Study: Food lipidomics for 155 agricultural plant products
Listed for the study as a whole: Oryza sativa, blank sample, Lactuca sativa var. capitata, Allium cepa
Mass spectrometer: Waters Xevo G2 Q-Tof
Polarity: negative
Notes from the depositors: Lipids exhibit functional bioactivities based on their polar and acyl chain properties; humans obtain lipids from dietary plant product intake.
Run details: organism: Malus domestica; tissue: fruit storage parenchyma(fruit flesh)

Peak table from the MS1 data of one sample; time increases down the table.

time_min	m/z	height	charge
10.69	195.812	2.6e2	-
10.70	146.938	2.1e2	-
10.70	133.017	4.4e2	-
10.70	494.108	2.4e2	-
10.70	318.722	2.2e2	-
10.70	261.894	1.9e2	-
10.70	297.878	1.4e2	-
10.71	359.879	1.4e2	-
10.71	187.864	1.4e2	-
10.71	255.828	1.0e2	-
10.71	146.964	3.7e2	-
10.71	144.882	4.7e2	-
10.71	669.439	2.6e2	-
10.71	300.205	1.2e2	-
10.72	219.840	3.8e2	-
10.72	142.882	3.6e2	-
10.72	130.041	1.8e2	-
10.73	116.022	2.1e2	-
10.73	159.976	2.0e2	-
10.73	187.943	3.2e2	-
10.73	123.059	1.5e2	-
10.73	320.709	3.7e2	-
10.73	197.807	2.2e2	-
10.74	299.204	4.5e2	-
10.74	221.845	3.2e2	-
10.74	320.722	2.8e2	-
10.75	146.969	2.9e2	-
10.75	162.841	1.2e2	-
10.76	162.896	1.9e2	-
10.76	288.758	1.3e2	-
10.76	669.446	2.1e2	1
10.76	123.056	1.5e2	-
10.76	318.716	1.0e2	-
10.77	299.197	4.3e2	-
10.77	137.037	2.4e2	-
10.77	691.437	1.9e2	-
10.77	142.886	2.7e2	-
10.78	219.847	3.9e2	-
10.78	216.889	2.0e2	-
10.78	187.942	2.0e2	-
10.78	134.902	1.1e2	-
10.78	146.965	3.6e2	-
10.78	160.896	1.7e2	-
10.79	324.715	2.3e2	-
10.79	217.994	1.7e2	-
10.80	199.803	1.7e2	-
10.80	138.023	1.2e2	-
10.80	257.814	3.2e2	-
10.80	344.184	2.4e2	-
10.81	219.848	3.8e2	-
10.81	136.053	2.4e2	-
10.81	322.717	4.2e2	-
10.82	134.036	2.5e2	-
10.82	197.809	2.4e2	-
10.82	115.004	1.7e2	-
10.82	255.823	1.1e2	-
10.83	129.937	9.7e1	-
10.83	243.897	1.3e2	-
10.83	139.009	3.3e2	-
10.83	123.054	2.7e2	-
10.83	243.953	1.6e2	-
10.83	148.058	1.2e2	-
10.83	261.894	1.0e2	-
10.84	124.049	1.6e2	-
10.86	187.942	3.5e2	-
10.86	137.031	1.6e2	-
10.86	106.040	2.6e2	-
10.86	691.443	2.5e2	-
10.86	243.952	2.1e2	-
10.86	123.058	1.7e2	-
10.86	146.966	4.4e2	-
10.87	320.721	2.8e2	-
10.87	109.036	3.7e2	-
10.87	148.054	2.3e2	-
10.88	324.709	3.2e2	-
10.88	671.473	2.6e2	-
10.88	159.977	2.4e2	-
10.88	101.932	2.0e2	-
10.88	318.721	1.5e2	-
10.88	150.070	1.1e2	-
10.90	139.004	1.5e2	-
10.90	142.881	3.6e2	-
10.90	146.881	1.3e2	-
10.91	324.715	3.2e2	-
10.91	221.842	3.0e2	-
10.91	122.038	1.4e2	-
10.91	159.893	8.9e1	-
10.91	127.051	2.2e2	-
10.91	139.009	1.7e2	-
10.91	115.006	1.6e2	-
10.91	130.040	9.3e1	-
10.92	243.955	2.5e2	-
10.92	101.935	1.2e2	-
10.93	142.887	1.9e2	-
10.93	485.278	1.2e2	-
10.93	121.048	1.1e2	-
10.93	245.951	2.7e2	-
10.93	200.862	2.6e2	-
10.93	669.452	1.0e2	-
10.94	144.880	4.2e2	-
10.95	182.838	2.6e2	-
10.95	177.858	2.6e2	-
10.95	106.042	1.7e2	-
10.95	136.049	3.7e2	-
10.96	123.056	1.2e2	-
10.96	691.422	1.2e2	-
10.96	107.025	1.4e2	-
10.97	204.938	9.6e1	-
10.97	157.929	1.9e2	-
10.97	319.226	1.7e2	-
10.98	187.941	2.6e2	-
10.99	320.716	3.4e2	-
10.99	671.467	1.9e2	-
10.99	197.806	1.7e2	-
10.99	180.859	3.0e2	-
10.99	195.809	2.9e2	-
10.99	121.037	1.1e2	-
10.99	144.925	9.9e1	-
11.00	189.862	2.4e2	-
11.00	159.979	2.2e2	-
11.00	144.882	3.2e2	-
11.00	133.035	3.1e2	-
11.00	255.822	1.6e2	-
11.00	221.903	9.2e1	-
11.00	157.933	1.1e2	-
11.01	127.053	1.7e2	-
11.02	139.004	1.9e2	-
11.02	134.035	1.8e2	-
11.02	671.460	1.7e2	-
11.02	106.038	9.7e1	-
11.02	130.038	9.2e1	-
11.02	134.895	2.1e2	-
11.02	142.881	2.9e2	-
11.03	162.896	1.5e2	-
11.04	669.448	2.5e2	-
11.04	144.877	1.9e2	-
11.04	243.954	1.6e2	-
11.04	158.888	1.4e2	-
11.04	156.896	1.1e2	-
11.05	695.468	1.9e2	-
11.05	107.023	1.1e2	-
11.05	157.929	9.6e1	-
11.05	148.050	4.5e2	-
11.06	142.883	4.6e2	-
11.06	119.026	1.3e2	-
11.06	144.881	4.6e2	-
11.07	221.843	2.7e2	-
11.07	124.055	1.4e2	-
11.07	146.879	2.2e2	-
11.07	255.823	1.8e2	-
11.08	485.283	1.5e2	-
11.08	130.038	2.5e2	-
11.08	144.884	2.1e2	-
11.09	127.046	1.5e2	-
11.09	123.056	1.6e2	-
11.10	142.881	3.5e2	-
11.10	430.629	1.2e2	-
11.10	288.753	1.2e2	-
11.10	221.840	2.0e2	-
11.11	195.808	1.9e2	-
11.11	219.838	3.8e2	-
11.12	121.032	1.1e2	-
11.12	156.897	9.8e1	-
11.12	671.466	1.6e2	-
11.14	318.721	1.5e2	-
11.14	695.470	2.8e2	-
11.14	669.449	2.4e2	-
11.15	159.976	9.8e1	-
11.15	243.949	1.8e2	-
11.15	101.932	1.6e2	-
11.15	167.110	1.3e2	-
11.16	115.005	2.8e2	-
11.16	109.044	2.8e2	-
11.16	187.940	2.7e2	-
11.16	197.807	2.0e2	-
11.17	195.812	2.2e2	-
11.17	322.710	4.0e2	-
11.17	324.714	3.3e2	-
11.17	173.046	1.5e2	-
11.17	109.038	4.2e2	-
11.18	286.756	1.3e2	-
11.18	697.468	1.2e2	-
11.19	201.950	2.0e2	-
11.20	318.715	1.6e2	-
11.20	129.937	9.7e1	-
11.20	669.427	9.5e1	-
11.20	122.037	1.4e2	-
11.21	146.964	2.8e2	-
11.21	136.052	9.7e1	-
11.21	299.197	4.1e2	-
11.21	106.038	1.5e2	-
11.22	144.881	3.1e2	-
11.22	671.467	1.6e2	-
11.22	243.950	1.5e2	-
11.22	134.035	3.7e2	-
11.22	697.485	1.9e2	-
11.22	101.933	1.7e2	-
11.23	162.894	1.7e2	-
11.23	670.454	1.2e2	-
11.23	197.807	3.5e2	-
